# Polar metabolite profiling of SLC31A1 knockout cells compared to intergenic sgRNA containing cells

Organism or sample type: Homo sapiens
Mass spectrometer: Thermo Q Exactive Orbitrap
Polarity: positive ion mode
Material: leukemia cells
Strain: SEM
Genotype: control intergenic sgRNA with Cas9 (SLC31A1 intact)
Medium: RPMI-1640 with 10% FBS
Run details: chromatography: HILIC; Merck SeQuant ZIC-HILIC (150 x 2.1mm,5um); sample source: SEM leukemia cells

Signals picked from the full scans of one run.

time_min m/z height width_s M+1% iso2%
2.23 451.062 6.8e5 7 - -
2.23 400.243 4.7e5 17 - -
2.23 151.086 4.6e5 8 - -
2.23 312.994 4.3e5 6 - -
2.23 152.107 4.0e5 19 - -
2.23 389.188 3.6e5 10 - -
2.23 365.206 3.1e5 122 - -
2.23 369.162 2.8e5 15 - -
2.23 311.221 2.8e5 7 - -
2.23 274.151 2.5e5 9 - -
2.23 430.215 2.5e5 10 - -
2.23 485.083 2.4e5 7 - -
2.23 473.221 2.4e5 14 - -
2.23 204.021 2.4e5 6 - -
2.23 209.138 2.0e5 7 - -
2.23 275.200 2.0e5 7 - -
2.23 271.115 1.9e5 8 - -
2.23 213.123 1.9e5 21 - -
2.23 140.107 1.6e5 13 - -
2.23 721.590 1.2e5 22 - -
2.25 167.107 5.5e5 9 - -
2.25 313.967 5.4e5 7 - -
2.25 357.162 5.0e5 7 - -
2.25 196.097 4.8e5 9 - -
2.25 262.151 4.5e5 6 - -
2.25 305.156 4.0e5 7 - -
2.25 326.243 3.9e5 9 - -
2.25 325.136 3.8e5 10 - -
2.25 355.146 3.6e5 8 - -
2.25 284.133 3.5e5 5 - -
2.25 142.123 3.2e5 17 - -
2.25 125.107 3.1e5 15 - -
2.25 532.011 3.0e5 6 - -
2.25 484.035 2.7e5 5 - -
2.25 186.112 2.7e5 14 - -
2.25 153.102 2.6e5 19 - -
2.25 258.170 2.5e5 24 - -
2.25 170.154 2.5e5 5 - -
2.25 145.072 2.5e5 6 - -
2.25 240.159 2.5e5 6 - -
2.25 443.197 2.4e5 13 - -
2.25 200.145 2.4e5 6 - -
2.25 346.183 2.3e5 17 - -
2.25 185.117 2.3e5 14 - -
2.25 163.123 2.3e5 7 - -
2.25 136.076 2.1e5 13 - -
2.25 211.108 2.1e5 7 - -
2.25 461.221 2.0e5 7 - -
2.25 202.119 2.0e5 10 - -
2.25 143.107 1.9e5 6 - -
2.25 429.195 1.8e5 16 - -
2.25 347.185 1.8e5 9 - -
2.25 184.133 1.8e5 15 - -
2.25 441.181 1.7e5 9 - -
2.25 340.259 1.7e5 5 - -
2.25 409.168 1.2e5 7 - -
2.25 764.602 1.1e5 21 - -
2.27 102.066 1.1e6 6 - -
2.27 137.071 1.1e6 8 - -
2.27 126.066 9.6e5 6 - -
2.27 154.097 8.8e5 6 - -
2.27 156.077 8.8e5 6 - -
2.27 155.093 8.4e5 6 - -
2.27 170.092 8.3e5 5 - -
2.27 365.008 7.9e5 16 15 65
2.27 179.093 7.4e5 7 - -
2.27 110.071 7.2e5 6 - -
2.27 136.087 7.1e5 6 - -
2.27 167.093 6.4e5 5 - -
2.27 138.066 6.2e5 6 - -
2.27 97.076 6.2e5 5 - -
2.27 117.066 5.9e5 7 - -
2.27 152.082 5.8e5 8 - -
2.27 141.077 5.8e5 5 - -
2.27 131.082 5.6e5 6 - -
2.27 166.097 5.6e5 10 - -
2.27 122.071 5.3e5 5 - -
2.27 128.082 5.2e5 5 - -
2.27 193.108 4.9e5 8 - -
2.27 125.082 4.9e5 7 - -
2.27 114.066 4.9e5 7 - -
2.27 113.071 4.7e5 7 - -
2.27 165.077 4.6e5 5 - -
2.27 168.077 4.1e5 5 - -
2.27 216.159 4.1e5 5 - -
2.27 142.061 4.0e5 6 - -
2.27 149.082 4.0e5 5 - -
2.27 267.170 3.8e5 8 - -
2.27 155.081 3.8e5 7 - -
2.27 191.092 3.7e5 7 - -
2.27 169.072 3.6e5 30 - -
2.27 164.093 3.3e5 7 - -
2.27 127.087 3.3e5 9 - -
2.27 387.173 3.2e5 12 - -
2.27 157.072 3.1e5 9 - -
2.27 207.124 3.1e5 40 - -
2.27 227.988 3.0e5 10 - -
2.27 115.087 3.0e5 5 - -
2.27 75.055 3.0e5 5 - -
2.27 143.082 2.9e5 7 - -
